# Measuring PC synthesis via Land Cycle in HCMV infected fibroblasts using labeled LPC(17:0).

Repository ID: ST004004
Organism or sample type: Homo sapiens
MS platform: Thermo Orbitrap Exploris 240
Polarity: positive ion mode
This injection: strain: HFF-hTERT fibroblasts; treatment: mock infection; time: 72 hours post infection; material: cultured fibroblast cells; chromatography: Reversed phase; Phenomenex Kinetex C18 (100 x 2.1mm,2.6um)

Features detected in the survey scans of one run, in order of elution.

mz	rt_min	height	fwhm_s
223.0939	1.66	9.9e4	21
229.0002	1.66	7.4e4	20
520.1689	1.66	7.1e4	18
275.0502	1.67	1.2e5	11
678.2886	1.67	1.1e5	17
254.0717	1.67	6.7e4	21
304.9267	1.68	1.6e5	23
442.9614	1.68	6.1e4	13
305.0175	1.69	4.9e5	26
267.0326	1.69	2.3e5	13
336.9530	1.69	2.2e5	27
370.2952	1.69	1.5e5	21
232.0345	1.69	1.4e5	20
386.2902	1.69	1.1e5	21
393.0158	1.69	1.1e5	23
306.0169	1.69	8.7e4	16
331.2091	1.69	7.1e4	13
485.0085	1.69	6.5e4	23
277.9857	1.69	6.4e4	17
431.0948	1.70	3.4e5	18
281.0482	1.70	3.1e5	20
262.9705	1.70	2.8e5	25
241.1045	1.70	2.7e5	17
318.9423	1.70	2.7e5	25
281.0996	1.70	1.1e5	21
295.1153	1.70	1.0e5	16
243.0158	1.70	9.1e4	14
251.1254	1.70	8.4e4	20
413.2662	1.70	8.0e4	18
229.1410	1.70	7.7e4	13
269.0996	1.70	7.6e4	22
213.0910	1.70	7.0e4	16
365.1576	1.70	6.3e4	15
263.9701	1.70	5.9e4	19
276.9861	1.71	3.7e5	24
387.0571	1.71	2.2e5	18
224.1257	1.71	1.9e5	18
353.1165	1.71	1.8e5	26
255.0839	1.71	1.2e5	19
265.1046	1.71	9.2e4	8
227.0860	1.71	8.5e4	19
273.1673	1.71	8.3e4	10
493.0657	1.71	8.1e4	16
382.9042	1.71	7.9e4	22
345.0100	1.71	7.9e4	18
217.1071	1.71	7.8e4	14
311.1466	1.71	7.6e4	30
507.3118	1.71	6.1e4	18
488.1102	1.71	6.0e4	18
596.2002	1.72	2.1e5	21
479.0499	1.72	7.8e4	21
271.1126	1.72	7.1e4	19
245.0995	1.72	7.1e4	20
292.9987	1.72	6.2e4	24
290.9111	1.72	6.1e4	24
225.1095	1.73	1.4e5	19
211.0940	1.73	1.0e5	20
216.9227	1.73	8.5e4	28
238.1413	1.74	2.4e5	18
309.0797	1.74	2.0e5	16
201.0245	1.74	1.8e5	23
364.9842	1.74	1.6e5	25
252.1570	1.74	1.5e5	19
283.1152	1.74	1.4e5	20
243.1202	1.74	1.2e5	16
257.0315	1.74	8.0e4	21
308.9216	1.74	7.8e4	26
381.2362	1.74	6.4e4	18
321.0299	1.74	6.2e4	20
245.0507	1.75	5.8e5	26
271.0788	1.75	1.4e5	23
396.9198	1.75	1.4e5	23
401.0727	1.75	1.1e5	16
432.0982	1.75	8.9e4	20
209.0784	1.75	7.7e4	21
411.0262	1.75	7.6e4	14
255.1204	1.75	7.1e4	14
246.0501	1.75	6.4e4	21
425.1843	1.76	1.3e5	16
233.0319	1.76	1.1e5	14
333.9577	1.76	7.0e4	27
266.1726	1.77	3.1e5	16
253.1046	1.77	1.2e5	19
295.0639	1.78	3.2e5	14
226.1801	1.78	1.8e5	20
410.9354	1.78	1.6e5	21
207.1016	1.78	8.3e4	21
282.2041	1.78	7.4e4	14
227.1254	1.79	1.0e5	19
423.2143	1.79	9.5e4	32
325.1625	1.79	8.0e4	14
292.0013	1.79	7.3e4	26
253.1411	1.80	1.0e5	21
239.1254	1.80	8.3e4	14
297.0321	1.80	7.5e4	26
341.1575	1.80	7.2e4	18
269.1361	1.80	6.9e4	28
307.0144	1.80	6.7e4	24
285.1311	1.80	6.5e4	20
345.1527	1.80	5.9e4	15
217.0194	1.81	7.5e5	26
319.0332	1.81	4.5e5	22
333.0488	1.81	4.5e5	24
347.0644	1.81	3.1e5	30
248.9549	1.81	1.9e5	25
245.0784	1.81	1.6e5	17
261.1098	1.81	1.4e5	6
215.0402	1.81	1.0e5	21
218.0189	1.81	8.6e4	26
223.1305	1.81	8.2e4	16
281.1360	1.81	7.3e4	20
381.1674	1.81	6.6e4	28
237.1097	1.81	6.2e4	22
213.0245	1.82	4.5e5	27
203.0038	1.82	2.5e5	26
320.0326	1.82	8.8e4	8
530.8638	1.82	6.2e4	18
332.9580	1.83	2.7e5	26
227.0401	1.83	1.2e5	23
470.9928	1.83	7.6e4	26
442.3375	1.83	6.8e4	21
451.2304	1.83	6.4e4	18
415.0882	1.84	1.4e5	14
343.1155	1.84	8.0e4	13
397.0105	1.84	6.5e4	24
349.1233	1.87	2.1e5	25
297.1308	1.87	1.8e5	13
243.0759	1.87	1.2e5	11
424.9510	1.88	1.2e5	25
481.2047	1.88	7.4e4	13
319.9419	1.88	6.7e4	17
425.0419	1.88	6.5e4	16
211.1303	1.89	6.2e4	9
440.2123	1.90	8.6e4	8
267.1569	1.90	8.1e4	11
270.2427	1.90	6.3e4	13
379.0000	1.91	9.2e4	27
346.9737	1.92	1.7e5	29
310.2355	1.92	1.0e5	11
247.1071	1.92	9.8e4	14
548.2702	1.92	7.7e4	13
422.2592	1.92	7.6e4	16
388.2696	1.92	5.9e4	19
274.2740	1.93	5.3e5	4
305.1595	1.93	1.9e5	14
354.2615	1.93	1.5e5	10
441.2249	1.93	1.2e5	30
613.2833	1.93	9.5e4	10
323.0954	1.93	7.2e4	12
352.2461	1.93	6.8e4	13
435.2354	1.93	6.2e4	11
328.1448	1.94	7.1e5	18
339.1544	1.94	1.7e5	6
219.0163	1.94	8.0e4	20
311.1849	1.94	7.6e4	7
287.1488	1.94	6.5e4	10
453.0736	1.94	6.1e4	8
277.1798	1.95	7.1e5	6
299.1617	1.95	4.5e5	6
221.1172	1.95	4.0e5	10
489.2247	1.95	1.3e5	6
203.1066	1.95	8.3e4	9
265.1792	1.95	6.8e4	14
366.2252	1.95	6.7e4	13
207.1743	1.95	6.5e4	9
259.1692	1.95	6.2e4	21
361.0801	1.96	1.4e5	23
295.1902	1.96	1.4e5	4
238.1442	1.96	1.0e5	4
369.1520	1.98	6.9e5	11
331.1129	1.98	4.8e5	31
450.2905	1.98	3.5e5	28
558.4212	1.98	1.8e5	27
500.3795	1.98	1.5e5	22
406.2801	1.98	1.3e5	16
259.1540	1.98	1.1e5	20
483.2717	1.98	8.2e4	27
440.2812	1.99	2.0e5	12
445.2366	1.99	1.8e5	16
323.1851	1.99	8.4e4	13
419.2405	2.01	6.0e5	20
267.1227	2.01	2.5e5	20
414.2851	2.01	1.7e5	15
439.2851	2.02	6.1e4	13
389.0717	2.03	6.7e4	31
285.1332	2.04	1.1e5	20
341.1959	2.05	1.8e5	20
375.0959	2.05	1.0e5	20
397.2585	2.05	9.8e4	8
415.2116	2.07	6.1e4	24
420.2440	2.08	1.7e5	12
332.1162	2.09	9.6e4	27
410.2878	2.13	8.2e4	13
304.2999	2.14	2.8e5	30
336.2510	2.14	1.1e5	23
466.3140	2.14	1.0e5	20
338.2666	2.19	2.5e5	28
499.2173	2.19	9.3e4	35
298.2740	2.20	2.1e5	33
223.2056	2.21	1.0e5	16
208.2060	2.22	4.9e5	37
475.3758	2.22	7.5e4	19
339.2701	2.23	6.4e4	16
290.2689	2.24	2.5e5	38
480.3289	2.24	1.3e5	26
293.1895	2.24	8.1e4	9
221.1900	2.24	6.1e4	18
616.4631	2.25	2.2e5	26
265.1564	2.25	1.5e5	26
441.0132	2.25	8.0e4	18
337.1964	2.27	6.0e4	9
468.3320	2.29	1.0e5	20
296.2584	2.31	1.1e5	20
594.1606	2.32	2.7e5	32
617.4666	2.33	8.7e4	21
371.1013	2.35	8.7e4	39
590.3171	2.36	3.2e5	43
367.2380	2.36	3.1e5	19
674.5049	2.36	1.7e5	28
573.2906	2.37	3.3e5	40
595.1641	2.37	9.3e4	24
251.1890	2.37	6.5e4	16
291.2724	2.37	6.2e4	20
272.1070	2.38	1.0e5	35
302.3053	2.38	7.1e4	40
599.1161	2.38	6.9e4	16
577.1340	2.38	6.9e4	26
574.2941	2.43	1.1e5	46
368.2416	2.43	7.8e4	18
617.2547	2.43	7.1e4	41
595.2725	2.44	1.7e5	43
591.3205	2.46	1.2e5	35
223.0636	2.47	1.0e5	48
273.0910	2.50	9.4e5	37
732.5470	2.54	9.1e4	23
311.1531	2.56	7.9e4	30
291.2319	2.58	1.0e5	29
214.9176	2.58	6.3e4	83
278.8931	2.59	7.4e4	37
484.2542	2.63	1.3e5	23
516.2434	2.64	8.7e4	43
616.1768	2.65	6.0e4	52
330.1125	2.68	9.6e4	18
437.1761	2.68	6.2e4	24
274.0943	2.76	2.0e5	42
365.1360	2.77	1.1e5	21
237.1849	2.81	1.4e5	31
468.3684	2.82	9.0e4	43
444.2745	2.84	9.3e4	8
332.3312	2.90	3.0e5	42
315.1957	2.90	7.0e4	28
288.9219	3.09	1.4e5	129
200.2009	3.09	1.2e5	37
333.3346	3.14	8.8e4	40
259.1540	3.15	4.2e5	26
448.3269	3.15	6.8e4	8
350.8925	3.15	6.2e4	86
378.2488	3.16	6.3e4	24
260.1573	3.19	5.9e4	28
399.2507	3.25	1.9e5	25
664.4632	3.25	7.4e4	25
576.4107	3.25	6.9e4	25
345.1849	3.26	2.1e5	38
282.2791	3.29	1.1e5	50
620.4369	3.29	7.9e4	30
532.3844	3.30	6.8e4	12
282.9050	3.32	6.6e4	105
605.3363	3.34	8.2e4	32
462.3426	3.39	2.3e5	25
468.3085	3.39	2.2e5	44
604.3329	3.39	2.1e5	38
421.2222	3.39	1.2e5	36
569.2956	3.39	7.0e4	30
443.2041	3.42	1.1e5	36
463.3459	3.42	7.0e4	25
343.2116	3.42	6.4e4	22
469.3120	3.45	6.4e4	45
347.1490	3.56	9.0e4	35
609.2883	3.56	7.3e4	30
500.2772	3.57	7.4e4	47
280.2635	3.88	4.2e5	33
320.2560	3.95	8.3e4	33
528.2720	3.98	6.7e4	19
281.2668	4.00	7.7e4	32
452.2772	4.01	7.4e4	33
716.3851	4.01	7.3e4	19
495.3276	4.02	2.4e5	35
330.3367	4.02	1.7e5	44
700.3621	4.02	9.3e4	21
298.2740	4.03	2.1e5	35
580.3610	4.04	6.2e4	36
699.3587	4.06	1.7e5	25
361.2221	4.07	8.7e5	23
494.3241	4.07	8.7e5	35
490.3375	4.07	7.7e5	3
273.0969	4.07	4.9e5	21
462.3061	4.07	3.1e5	11
259.1539	4.07	2.7e5	22
441.1886	4.07	1.5e5	22
476.3218	4.07	1.4e5	3
269.1383	4.07	1.3e5	21
302.3053	4.07	1.1e5	25
721.3406	4.07	1.1e5	12
263.2369	4.07	1.0e5	45
827.4401	4.07	8.9e4	9
502.3369	4.07	8.5e4	5
447.2703	4.07	8.0e4	4
570.2907	4.07	7.5e4	8
345.2272	4.07	6.9e4	14
523.3223	4.09	6.7e4	25
217.0343	4.10	2.3e5	21
213.0757	4.10	1.7e5	22
517.3002	4.10	1.2e5	21
539.2826	4.10	9.8e4	21
274.1003	4.14	6.0e4	14
546.3271	4.17	7.5e4	17
529.3006	4.17	5.9e4	16
606.3765	4.19	1.9e5	23
522.3190	4.19	1.8e5	25
545.3431	4.20	1.1e5	21
568.3398	4.22	9.5e4	20
581.3087	4.23	1.1e5	21
482.3241	4.24	1.7e5	26
435.1178	4.24	1.0e5	20
544.3397	4.25	3.9e5	23
299.2580	4.25	7.7e4	19
524.2747	4.26	4.9e5	24
548.2749	4.26	3.0e5	25
546.2566	4.26	2.3e5	23
570.2567	4.26	1.2e5	24
526.2929	4.28	7.4e5	25
361.2738	4.28	3.2e5	23
520.3399	4.28	2.3e5	23
385.2738	4.28	2.2e5	24
356.3523	4.28	9.6e4	21
688.5205	4.28	9.3e4	6
732.5473	4.28	7.1e4	13
482.2102	4.28	6.0e4	4
503.2962	4.29	3.1e5	24
621.3011	4.29	6.2e4	18
572.3346	4.31	3.3e5	19
525.2782	4.31	1.4e5	24
521.3429	4.31	7.5e4	25
312.1828	4.32	8.0e4	14
478.2927	4.32	7.1e4	18
632.3628	4.32	6.7e4	20
670.4292	4.33	1.1e5	16
520.3953	4.33	6.0e4	6
360.3626	4.35	2.0e5	18
622.4080	4.36	4.1e5	35
372.1593	4.36	9.8e4	15
313.2738	4.37	1.8e5	26
576.2698	4.37	1.4e5	17
596.3348	4.37	1.2e5	17
321.2401	4.37	1.1e5	25
390.1702	4.37	6.5e4	15
600.4679	4.39	1.3e5	14
644.4945	4.39	1.0e5	14
530.2877	4.40	7.6e5	17
311.1794	4.40	2.1e5	18
556.4418	4.40	1.7e5	13
274.0943	4.40	1.6e5	16
548.3346	4.40	1.6e5	17
573.3383	4.40	1.1e5	18
598.2514	4.40	8.6e4	13
389.2688	4.41	1.5e5	18
337.1564	4.41	7.5e4	14
554.2878	4.44	4.5e5	18
481.2067	4.44	2.3e5	23
425.1444	4.44	1.5e5	22
221.0081	4.44	1.4e5	24
570.3554	4.44	1.3e5	12
673.3171	4.45	5.1e5	21
552.2696	4.45	3.2e5	16
508.3398	4.45	1.4e5	16
249.0029	4.45	8.2e4	9
636.2222	4.45	6.1e4	11
574.2516	4.46	1.7e5	16
735.2877	4.46	1.0e5	19
549.4157	4.46	7.3e4	7
550.2905	4.47	1.9e5	17
572.2725	4.48	1.0e5	11
741.3048	4.48	9.7e4	16
400.3423	4.48	8.3e4	20
713.3060	4.48	7.4e4	7
528.3087	4.49	4.7e5	17
512.4155	4.49	1.7e5	13
387.2895	4.49	1.5e5	20
688.4267	4.49	1.4e5	11
416.2948	4.49	8.7e4	12
328.3211	4.49	8.6e4	8
520.3631	4.49	6.1e4	11
273.0910	4.50	8.3e5	16
502.3525	4.50	1.4e5	13
632.3922	4.50	7.2e4	26
397.2584	4.50	6.6e4	8
251.1642	4.50	5.9e4	36
557.3066	4.51	8.6e4	13
498.2566	4.51	8.6e4	8
235.2056	4.51	6.6e4	18
